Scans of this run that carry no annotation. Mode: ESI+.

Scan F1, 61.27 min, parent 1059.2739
(355.0740,100);(371.1373,92);(372.1556,76);(373.1622,61)
(446.2029,60);(357.0381,60);(447.1420,58);(356.0527,57)
(445.1450,51);(266.9724,48);(341.0957,48);(429.0472,46)
(431.1421,43);(430.1723,40);(280.9710,38);(342.0163,38)
(1041.0006,36);(343.1274,35)

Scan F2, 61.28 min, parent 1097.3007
(1080.0021,100);(1079.0161,72);(1037.2269,52);(807.5071,50)
(1038.3519,41);(1080.9982,38);(910.5051,37);(895.8495,36)
(1023.9192,31);(810.7311,30);(771.7566,30);(1009.9813,28)
(445.2535,28);(355.0198,26);(470.3535,25);(835.9634,25)
(928.5994,25);(977.9121,24)

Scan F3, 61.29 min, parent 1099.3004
(1080.9745,100);(1038.8259,81);(1082.0284,67);(1040.1187,65)
(1053.8052,55);(442.2996,47);(1025.8691,45);(844.7773,36)
(1010.7971,35);(1063.8010,35);(459.2122,35);(714.1693,33)
(637.1787,32);(796.9015,32);(967.9338,30);(678.6979,27)
(810.5865,26);(715.8278,26)

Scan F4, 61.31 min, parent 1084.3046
(355.0016,100);(1066.9974,88);(371.0536,82);(1067.7393,81)
(356.1145,52);(340.8716,47);(445.0895,47);(446.1791,43)
(372.1377,42);(811.7002,30);(747.6045,28);(281.9280,28)
(519.2824,27);(459.2024,25);(767.7789,25);(815.4658,23)
(1011.1544,22);(799.8263,22)

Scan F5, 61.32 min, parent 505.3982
(487.4077,100);(283.0246,73);(281.0407,53);(460.3770,38)
(417.1819,34);(282.0349,23);(488.3592,21);(447.3474,19)
(445.4153,19);(459.2064,15);(416.1511,14);(489.1132,12)
(221.1256,12);(496.9514,11);(418.1371,10);(223.1219,9)
(431.3854,9);(411.4128,7)

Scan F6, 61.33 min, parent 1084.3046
(445.2023,100);(371.2317,77);(1066.2258,63);(355.1387,57)
(429.1874,57);(877.2706,44);(341.0844,41);(507.3640,34)
(810.7952,32);(281.0371,32);(266.9719,31);(728.3799,27)
(601.8182,26);(505.2816,25);(836.7064,23);(827.6804,22)
(1066.9910,22);(822.1580,20)

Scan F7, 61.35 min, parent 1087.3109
(1038.0940,100);(355.0662,44);(356.1058,25);(1052.3322,22)
(429.1395,22);(503.1637,21);(430.1122,16);(504.0930,16)
(281.0735,12);(341.0852,8);(578.1643,8);(371.1574,8)
(1036.5607,7);(445.2244,7);(266.9941,6);(372.1555,6)
(342.0683,6);(577.2607,6)

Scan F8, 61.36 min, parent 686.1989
(361.0259,100);(359.0284,86);(357.0673,61);(343.0156,61)
(341.0177,54);(149.0448,53);(221.0840,50);(355.0696,49)
(225.0426,45);(360.0286,43);(431.0862,39);(342.0184,30)
(356.0707,25);(285.0094,25);(429.0872,20);(239.0947,20)
(223.0789,17);(287.0072,15)

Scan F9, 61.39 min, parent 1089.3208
(1040.2133,100);(355.0269,39);(1054.3868,28);(356.0678,24)
(504.1408,20);(357.0476,18);(429.1953,18);(1039.0952,16)
(281.0916,11);(503.1653,10);(431.1887,10);(445.1793,9)
(430.1216,9);(266.9697,9);(282.0881,7);(505.1358,7)
(283.0539,7);(432.2352,7)

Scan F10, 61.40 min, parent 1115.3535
(355.1094,100);(1039.3849,67);(429.2172,60);(356.0061,55)
(281.0700,37);(431.1651,37);(1053.4004,35);(503.2795,32)
(357.1440,30);(267.0276,30);(505.1645,29);(341.0380,22)
(445.1967,20);(1038.3503,20);(430.1180,18);(579.1068,17)
(576.8434,14);(342.0560,14)

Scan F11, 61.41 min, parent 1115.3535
(1038.2057,100);(355.1470,77);(504.1278,63);(281.1143,62)
(429.1773,62);(356.0903,58);(503.0646,58);(1052.3606,34)
(430.1521,32);(372.1823,25);(371.1871,23);(267.0459,21)
(341.0658,18);(250.9333,17);(578.1688,17);(342.0970,16)
(281.9657,14);(576.8275,13)

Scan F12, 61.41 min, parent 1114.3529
(355.0493,100);(429.0763,71);(503.1635,54);(1037.1066,39)
(281.0713,36);(1051.3350,30);(341.0732,21);(445.2785,20)
(577.0818,18);(371.1571,17);(267.0547,8);(1036.0197,6)
(295.1408,5);(251.1416,5);(1068.7100,4);(265.1740,4)
(415.1224,4);(829.2653,4)

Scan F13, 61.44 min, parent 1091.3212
(1042.2743,100);(1041.5848,27);(1056.3384,26);(356.1434,19)
(357.0844,19);(355.1314,17);(505.0706,12);(431.1241,11)
(283.0538,11);(357.9845,10);(430.1519,9);(432.1595,9)
(359.0618,8);(506.0926,8);(504.1821,8);(281.1395,7)
(343.0498,6);(1042.9969,6)

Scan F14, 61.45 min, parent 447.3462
(289.0534,100);(141.0313,64);(307.1230,33);(85.0985,18)
(99.0630,16);(431.0194,12);(148.9314,5)

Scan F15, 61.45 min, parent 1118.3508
(357.1805,100);(356.1934,98);(355.1356,71);(1055.4183,61)
(1041.3561,59);(505.2071,48);(282.1111,43);(281.0894,40)
(431.2473,37);(506.2161,36);(503.1636,33);(373.1445,30)
(632.8341,29);(504.3426,29);(429.1836,25);(430.1940,25)
(358.1527,25);(283.0983,22)

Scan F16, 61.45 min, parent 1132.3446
(1115.1293,100);(968.8047,70);(1051.2268,62);(827.1542,57)
(969.7928,45);(489.0874,42);(787.7454,42);(571.4050,41)
(237.0276,40);(1016.0946,39);(1114.1290,36);(410.3224,35)
(833.7495,33);(993.0425,32);(1021.0911,29);(839.8723,29)
(846.9418,28);(1086.7920,22)

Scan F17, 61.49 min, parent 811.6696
(751.6439,100);(752.5730,78);(184.0403,62);(793.7015,13)
(627.6029,11);(628.5935,10);(750.9237,5);(753.3358,4)

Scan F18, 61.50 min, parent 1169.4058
(1109.9894,100);(1152.2915,94);(1152.9462,84);(894.6371,56)
(623.1797,55);(836.8223,50);(810.8910,44);(861.2264,44)
(354.9922,38);(847.9271,38);(1087.8573,37);(756.6395,35)
(966.0740,35);(520.3942,34);(1154.1771,33);(862.0614,30)
(784.9968,29);(777.5255,29)

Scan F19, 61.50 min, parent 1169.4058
(1169.4146,100);(1138.0491,46);(1074.4597,41);(1133.0389,39)
(1151.1136,34);(700.0176,34);(1013.7076,33);(1152.0891,31)
(835.7916,31);(988.4626,26);(1134.1160,25);(429.0979,21)
(805.5250,21);(869.6951,20);(1152.8311,19);(563.3625,18)
(769.7816,18);(810.7106,18)

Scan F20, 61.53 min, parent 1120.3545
(1043.1500,100);(633.6710,59);(431.1594,43);(357.1067,41)
(358.1160,33);(356.0391,28);(506.1873,27);(615.7522,24)
(355.1289,24);(581.1783,24);(505.2585,23);(507.2304,23)
(1057.3525,22);(433.1336,21);(432.2047,21);(264.2623,20)
(847.1364,19);(632.6671,17)

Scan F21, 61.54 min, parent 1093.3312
(1093.2648,100);(1092.3763,77)

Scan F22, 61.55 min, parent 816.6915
(184.0732,100);(185.0769,26);(186.0776,16);(124.9998,4)

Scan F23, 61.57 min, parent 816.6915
(184.0100,100);(185.0088,26);(798.7490,16);(186.0049,15)
(773.6477,6);(797.7903,6);(757.6182,5)

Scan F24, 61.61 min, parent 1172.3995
(1153.9474,100);(1154.8574,94);(863.2383,69);(1112.0249,64)
(862.4388,58);(905.4215,57);(919.1802,57);(847.2595,46)
(1040.7461,42);(985.8910,40);(773.1038,40);(355.1442,39)
(785.2510,34);(548.6949,32);(831.3099,30);(853.0457,29)
(683.0729,29);(1059.7811,28)

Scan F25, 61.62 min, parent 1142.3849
(1080.5461,100);(1109.0103,78);(712.3223,70);(772.1740,70)
(846.2111,68);(489.1744,67);(1040.2744,60);(906.7598,57)
(697.7256,55);(934.0214,52);(1098.3068,52);(577.3066,51)
(899.1078,51);(693.6957,51);(1037.2782,46);(1083.9839,45)
(862.0984,44);(652.1089,44)

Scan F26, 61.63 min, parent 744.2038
(299.0617,100);(184.0731,91);(281.0511,78);(415.0367,65)
(359.0284,63);(355.0696,53);(149.0448,50);(341.0179,45)
(221.0841,38);(429.0886,33);(225.0427,24);(239.0947,16)
(503.1068,12);(367.3209,12);(344.9761,12);(167.0554,10)
(285.0095,9);(603.5330,8)

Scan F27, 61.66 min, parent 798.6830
(657.5919,100);(780.7421,78);(184.0116,67);(739.5745,41)
(755.5184,14);(618.6622,9);(738.8484,6);(740.5984,6)
(615.6384,6);(656.6145,5);(613.6284,5);(636.6750,4)
(781.6740,4);(756.6000,4)

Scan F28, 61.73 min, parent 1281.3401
(355.1146,100);(429.2292,53);(637.0859,51);(400.9888,44)
(562.9982,38);(280.9990,37);(356.0541,32);(1247.3602,30)
(491.1473,29);(489.0457,29);(564.2639,28);(341.0078,26)
(565.1774,25);(431.0422,25);(1222.2429,25);(416.0547,24)
(729.2322,23);(713.2939,22)

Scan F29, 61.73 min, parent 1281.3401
(563.1237,100);(355.1231,84);(638.0719,60);(429.1268,56)
(1246.3846,56);(400.9900,51);(564.0734,47);(637.1499,43)
(712.1571,41);(342.0916,36);(371.1226,35);(445.1432,25)
(801.1770,21);(415.1429,20);(653.2331,20);(520.3192,20)
(402.0534,18);(430.1263,18)

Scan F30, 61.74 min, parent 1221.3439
(1204.1638,100);(906.6603,67);(1187.4447,64);(829.5233,45)
(1164.0018,43);(631.4915,36);(578.3887,34);(941.5669,31)
(1161.6722,31);(340.8677,30);(813.8927,25);(891.0227,25)
(755.4669,25);(1163.2133,23);(779.6488,23);(762.6768,22)
(759.9264,19);(894.6846,19)

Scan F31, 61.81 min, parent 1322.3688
(1249.1475,100);(957.8354,98);(1305.2616,96);(1221.1478,65)
(1287.8790,55);(898.8055,47);(1260.3362,42);(745.1777,42)
(734.6400,39);(1119.6866,38);(281.0510,37);(776.5198,33)
(796.0046,33);(1264.1958,33);(489.3366,32);(994.7727,32)
(1184.0295,31);(1094.4087,30)

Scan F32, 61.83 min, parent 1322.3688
(956.7882,100);(632.8511,86);(1304.2909,77);(1118.7909,60)
(614.7313,44);(1159.9835,33);(1265.0811,30);(881.9617,27)
(835.7900,27);(957.8907,27);(917.8143,26);(1305.1305,25)
(645.9948,25);(964.8380,23);(633.6459,22);(1262.3320,22)
(1195.2142,21);(1121.0618,21)

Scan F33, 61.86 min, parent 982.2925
(445.0787,100);(371.0661,99);(429.1052,71);(355.0319,68)
(340.9861,63);(835.7095,38);(836.7449,35);(281.0551,32)
(266.9605,28);(519.1980,25);(964.0077,23);(503.1589,16)
(325.0149,14);(965.0546,12);(593.3027,9);(250.9538,9)
(431.1339,7);(815.4302,7)

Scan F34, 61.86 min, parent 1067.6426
(899.4568,100);(955.5193,95);(843.3943,87);(787.3306,19)
(1011.5810,15);(99.9397,6)

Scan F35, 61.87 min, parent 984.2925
(371.1213,100);(447.2122,80);(446.2265,78);(355.0484,68)
(445.1136,68);(429.1505,61);(356.1622,58);(433.4031,46)
(430.1482,45);(372.1890,43);(356.9744,43);(431.1193,36)
(373.0907,36);(966.9684,34);(281.1074,30);(965.9036,28)
(342.0967,23);(282.9753,22)

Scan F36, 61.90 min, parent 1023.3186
(835.8212,100);(1005.8889,64);(415.3450,46);(964.8065,36)
(1005.0715,33);(962.4376,28);(963.0718,24);(840.7223,22)
(389.3470,21);(836.8107,20);(811.8157,19);(766.5753,17)
(633.5573,16);(930.7136,16);(838.0609,16);(736.7041,15)
(430.1581,14);(814.3685,14)

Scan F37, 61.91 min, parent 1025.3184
(1006.8746,100);(1007.8082,99);(817.8182,70);(740.0369,59)
(865.2828,55);(965.8844,52);(980.4081,48);(449.3738,41)
(836.7164,39);(989.9368,39);(369.0918,36);(869.9633,33)
(993.9529,31);(989.1831,30);(893.6422,28);(922.3215,25)
(422.0080,24);(441.4732,22)

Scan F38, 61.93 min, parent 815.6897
(183.9603,100);(184.9419,25);(797.7037,21);(796.8132,7)
(185.9577,6)

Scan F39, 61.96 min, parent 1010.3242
(433.2188,100);(434.1974,19);(992.8464,15);(991.8367,12)
(459.2000,10);(461.2462,9);(415.2605,5);(697.5618,5)
(371.1454,4);(313.2010,4)

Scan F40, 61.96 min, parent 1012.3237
(844.3951,100);(788.3328,67);(843.3907,25);(900.4671,19)
(787.3311,18);(732.2739,17);(237.0789,10);(727.0483,8)
(587.2896,7);(438.3604,7);(402.7427,7);(109.8927,7)
(173.1526,7);(247.0458,6);(999.0107,6);(140.1784,6)
(239.8486,6);(161.8172,6)

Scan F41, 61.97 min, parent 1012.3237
(956.6042,100);(955.6439,19);(963.2693,11);(900.5427,10)

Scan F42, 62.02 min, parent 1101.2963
(1082.9430,100);(835.8833,55);(355.1555,55);(897.8881,48)
(1039.1302,40);(1069.9474,39);(1084.0259,38);(1038.2844,37)
(780.6108,36);(1041.3795,36);(429.2885,34);(340.9547,33)
(1006.7426,33);(578.5265,32);(714.2959,32);(525.3947,30)
(846.1218,29);(788.5386,28)

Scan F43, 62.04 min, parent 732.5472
(184.0313,100);(591.5986,55);(676.2839,12);(393.3140,8)
(714.6448,7);(365.2497,7);(392.2840,7);(394.2866,6)
(364.2330,5);(677.2744,3);(366.2937,3)

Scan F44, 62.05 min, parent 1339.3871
(1322.3170,100);(1124.1627,59);(934.8280,56);(1020.9735,52)
(735.6891,52);(1280.9962,51);(757.6566,50);(1287.5773,49)
(977.4487,46);(1312.3828,42);(1280.1770,39);(1086.5673,38)
(1001.7817,38);(993.2396,38);(821.6100,34);(918.5133,34)
(1283.9165,33);(741.6055,31)

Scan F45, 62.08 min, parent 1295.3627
(1261.4104,100);(1260.6508,27);(801.0453,17);(444.9958,13)
(520.1945,13);(1207.9109,11);(1244.4138,9);(503.0695,9)
(355.1589,8);(429.2219,7);(1278.3655,7);(281.0710,6)
(430.0203,4);(504.0276,4);(357.1296,3)

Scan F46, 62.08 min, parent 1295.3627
(1260.3861,100);(1259.6271,28);(429.1673,22);(1258.2828,17)
(430.0891,14);(929.8762,13);(355.0825,9);(295.1073,7)
(678.8937,7);(1244.3282,7);(890.2970,7);(1261.1519,7)
(1234.8429,6);(503.3942,5);(430.9603,4);(445.1342,4)
(980.2169,4);(355.7529,4)

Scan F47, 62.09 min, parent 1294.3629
(1259.1604,100);(429.1316,36);(1243.0966,26);(341.1605,16)
(355.1270,16);(1258.0834,15);(503.3621,14);(1259.7638,14)
(1276.3760,14);(325.0377,10);(807.5226,6);(640.2927,5)
(811.6410,5);(967.0581,5);(519.3476,4);(577.0139,4)
(369.0239,3);(1277.2860,3)

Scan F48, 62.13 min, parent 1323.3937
(1262.3354,100);(429.1179,43);(430.1666,35);(341.0528,22)
(504.1127,20);(371.1744,20);(356.2015,19);(431.1236,19)
(281.0762,18);(355.0827,16);(357.1114,14);(445.1737,14)
(362.0359,12);(343.9855,11);(266.9825,11);(446.4222,10)
(294.9955,10);(1038.4464,10)

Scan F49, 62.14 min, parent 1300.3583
(1300.3409,100);(1265.2112,3);(357.1288,1);(341.0786,1)
(432.1232,1);(430.1335,1);(1282.3254,1);(429.0974,1)

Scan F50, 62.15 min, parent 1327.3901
(1264.3008,100);(357.1394,67);(358.1731,54);(429.1482,52)
(355.0560,47);(505.2886,43);(506.1933,41);(446.1357,37)
(282.9998,32);(1263.4075,31);(1247.6156,29);(430.1750,26)
(503.2310,25);(431.0717,25);(356.1138,24);(341.9592,24)
(653.1730,23);(504.1051,22)

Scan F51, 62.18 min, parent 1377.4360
(1012.6553,100);(810.8583,55);(1318.4166,42);(556.1780,32)
(1046.5793,29);(521.5253,22)

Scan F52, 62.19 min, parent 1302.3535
(1302.3940,100);(1301.4366,65)

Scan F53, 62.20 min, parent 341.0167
(324.9377,100);(325.9769,24);(323.2258,17);(267.1794,9)
(285.1961,8);(322.2318,8);(281.1751,6);(295.1999,5)
(165.0638,4);(137.1421,4);(299.1923,4)

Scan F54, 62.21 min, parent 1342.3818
(1326.1418,100);(1324.3882,90);(1327.8730,55);(1120.3580,51)
(511.4172,48);(828.8263,40);(547.4149,34);(979.7294,34)
(1026.3574,33);(462.1418,32);(564.1459,29);(822.3411,28)
(814.9980,26);(861.7721,26);(1282.0620,26);(1283.0326,25)
(1296.4512,25);(1312.2134,24)

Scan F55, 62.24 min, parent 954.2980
(237.0790,100);(238.0798,25);(239.0758,18);(163.0605,5)
(311.0990,4);(223.0643,4)

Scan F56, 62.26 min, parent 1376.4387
(1332.2574,100);(684.2780,45);(357.0184,41);(1316.6592,40)
(726.4780,36);(995.8927,35);(1011.9415,23);(563.2844,22)

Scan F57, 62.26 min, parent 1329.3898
(1266.3682,100);(359.1322,63);(1312.4631,58);(358.2148,36)
(355.1805,35);(372.2502,32);(506.2335,27);(505.1508,27)
(433.3683,26);(431.2147,19);(595.2556,18);(1012.0347,18)
(432.1587,18);(656.2615,16);(1265.0646,16);(1265.7614,15)
(374.3576,15);(371.0335,15)

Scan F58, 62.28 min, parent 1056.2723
(355.0696,100);(371.0738,94);(445.1187,70);(429.1196,63)
(341.0120,53);(267.0425,30);(281.0466,25);(519.1182,23)
(325.0651,16);(503.1627,14);(250.9759,10);(593.0837,6)
(297.0837,6);(415.1151,6);(281.8518,5);(285.0464,4)
(265.0434,4);(248.9991,3)

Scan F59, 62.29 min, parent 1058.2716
(355.0906,100);(371.0869,87);(445.1141,61);(356.0292,56)
(341.0561,50);(447.0757,49);(372.1432,47);(281.0828,47)
(429.1168,46);(357.0866,45);(446.1399,41);(373.1334,37)
(431.0786,36);(266.9716,35);(430.1152,21);(343.0405,19)
(342.0492,18);(504.1519,18)

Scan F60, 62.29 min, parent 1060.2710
(355.0472,100);(447.1801,77);(357.0743,75);(356.0880,70)
(373.1270,66);(372.2194,66);(431.1623,53);(371.1166,52)
(343.0011,37);(281.0749,36);(358.0562,33);(342.0221,32)
(341.0092,30);(267.0531,29);(521.1349,29);(374.2414,27)
(430.1019,27);(445.2656,27)

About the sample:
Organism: Mus musculus
Instrument: LTQ Orbitrap Velos Pro
Study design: Lipidomics of mouse lung after infection with wild-type or mutant H7N9 influenza virus, compared with mock inoculation. Lungs were collected at 1, 2, 4 and 7 days after infection with about 5 biological replicates per group.
Method: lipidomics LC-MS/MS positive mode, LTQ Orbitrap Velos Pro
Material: lung
Time: 2 days
Title: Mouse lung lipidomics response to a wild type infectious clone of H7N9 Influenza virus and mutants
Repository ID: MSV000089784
